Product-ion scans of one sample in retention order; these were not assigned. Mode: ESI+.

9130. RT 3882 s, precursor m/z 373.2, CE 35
'168.9','7'; '172.0','10'; '178.5','8'; '201.2','8'; '227.1','7'
'228.6','8'; '231.0','13'; '237.0','5'; '239.3','6'; '255.2','11'
'257.0','10'; '270.9','8'; '279.3','9'; '285.2','5'; '291.1','9'
'311.2','8'; '317.1','5'; '327.2','31'; '331.4','10'; '332.1','19'
'335.3','6'; '337.3','30'; '342.0','5'; '350.1','6'; '355.1','100'
'356.2','12'; '363.6','12'; '364.4','9'

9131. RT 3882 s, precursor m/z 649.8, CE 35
'209.2','13'; '308.9','24'; '348.9','47'; '355.0','21'; '367.3','15'
'441.9','10'; '465.3','19'; '478.3','77'; '509.9','39'; '534.3','22'
'551.1','21'; '558.3','35'; '567.8','15'; '577.1','12'; '589.5','20'
'590.7','27'; '591.3','37'; '594.1','25'; '606.3','19'; '609.1','26'
'611.8','27'; '612.7','34'; '621.2','31'; '629.1','47'; '631.4','26'
'632.2','70'; '649.6','100'

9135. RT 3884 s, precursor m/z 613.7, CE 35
'235.0','17'; '243.1','12'; '289.4','16'; '296.1','16'; '305.6','15'
'306.3','35'; '307.5','37'; '308.4','27'; '309.2','19'; '311.3','27'
'325.2','26'; '349.3','21'; '353.1','11'; '385.2','13'; '390.1','12'
'397.1','25'; '411.1','24'; '415.4','20'; '455.4','12'; '460.0','17'
'489.2','17'; '525.6','32'; '549.9','30'; '568.2','41'; '569.3','31'
'577.2','18'; '595.3','36'; '596.6','100'

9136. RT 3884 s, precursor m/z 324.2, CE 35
'213.1','2'; '247.3','4'; '265.2','2'; '268.2','40'; '269.2','100'
'289.4','2'; '307.2','26'; '308.4','3'

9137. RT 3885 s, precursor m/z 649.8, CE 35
'198.9','34'; '281.1','22'; '285.0','53'; '309.3','68'; '331.1','19'
'391.1','42'; '404.1','19'; '452.7','34'; '473.2','10'; '477.9','13'
'517.1','24'; '518.2','9'; '527.2','28'; '533.0','54'; '555.8','20'
'591.1','37'; '603.1','100'; '604.4','23'; '607.1','39'; '611.3','49'
'612.8','51'; '613.5','55'; '614.5','26'; '627.5','40'; '629.3','10'
'631.0','83'; '631.8','59'; '633.9','18'

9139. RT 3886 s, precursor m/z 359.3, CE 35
'247.1','4'; '251.2','8'; '274.4','2'; '282.9','2'; '313.2','5'
'315.4','4'; '317.0','3'; '317.8','3'; '323.2','17'; '335.4','3'
'339.0','3'; '341.2','100'; '344.1','3'

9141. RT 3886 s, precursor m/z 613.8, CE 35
'212.3','18'; '223.2','10'; '306.0','17'; '306.7','32'; '307.3','62'
'324.7','17'; '337.2','11'; '358.2','9'; '367.1','20'; '371.2','20'
'381.3','16'; '391.2','10'; '415.3','13'; '455.1','35'; '477.3','11'
'478.1','11'; '502.3','8'; '509.0','11'; '523.2','11'; '525.5','9'
'541.5','13'; '553.4','10'; '567.2','25'; '568.6','11'; '576.4','14'
'586.3','8'; '595.1','56'; '596.2','100'

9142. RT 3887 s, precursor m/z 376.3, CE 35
'126.9','6'; '138.9','10'; '203.2','6'; '207.0','8'; '229.3','4'
'233.2','7'; '235.0','7'; '261.2','4'; '262.0','5'; '271.2','4'
'292.5','10'; '295.2','7'; '305.2','73'; '308.4','12'; '309.3','5'
'313.1','5'; '316.9','5'; '325.3','7'; '327.1','25'; '330.2','17'
'334.8','17'; '340.8','43'; '341.5','61'; '353.1','25'; '358.2','100'
'359.2','72'; '367.3','12'; '376.4','7'

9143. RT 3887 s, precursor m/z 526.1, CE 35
'165.2','15'; '177.0','13'; '179.1','10'; '211.1','19'; '213.2','15'
'216.1','13'; '221.1','39'; '234.8','13'; '239.7','16'; '265.0','9'
'281.0','16'; '327.3','13'; '335.2','8'; '341.1','12'; '366.8','16'
'368.2','20'; '371.3','9'; '377.2','11'; '383.4','13'; '385.4','23'
'432.5','13'; '463.9','9'; '465.3','36'; '481.3','45'; '489.5','8'
'508.2','74'; '509.3','100'; '518.3','14'

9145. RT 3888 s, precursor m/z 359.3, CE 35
'197.0','2'; '247.3','5'; '251.2','10'; '255.2','5'; '261.1','2'
'263.3','2'; '265.3','4'; '291.2','2'; '313.1','4'; '315.4','4'
'323.2','15'; '331.2','2'; '339.2','3'; '341.1','100'; '343.5','3'
'344.2','5'

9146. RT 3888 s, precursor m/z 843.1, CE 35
'395.2','26'; '476.5','13'; '555.4','17'; '655.4','26'; '717.8','56'
'777.6','32'; '789.2','41'; '790.2','34'; '806.4','77'; '807.5','23'
'815.5','100'; '825.5','92'

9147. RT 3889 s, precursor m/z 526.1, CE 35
'176.9','30'; '221.0','23'; '222.9','25'; '227.2','24'; '293.0','21'
'309.0','34'; '323.4','16'; '327.0','32'; '365.4','33'; '367.0','72'
'369.2','50'; '374.2','21'; '386.1','29'; '411.5','19'; '445.1','38'
'455.1','17'; '457.4','31'; '465.3','39'; '467.1','20'; '482.2','37'
'484.7','66'; '489.2','24'; '490.6','41'; '494.3','54'; '497.4','18'
'507.1','81'; '508.0','100'; '512.6','41'

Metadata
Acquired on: LTQ-FT (Thermo Fisher Scientific)
Run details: blank or medium control
Data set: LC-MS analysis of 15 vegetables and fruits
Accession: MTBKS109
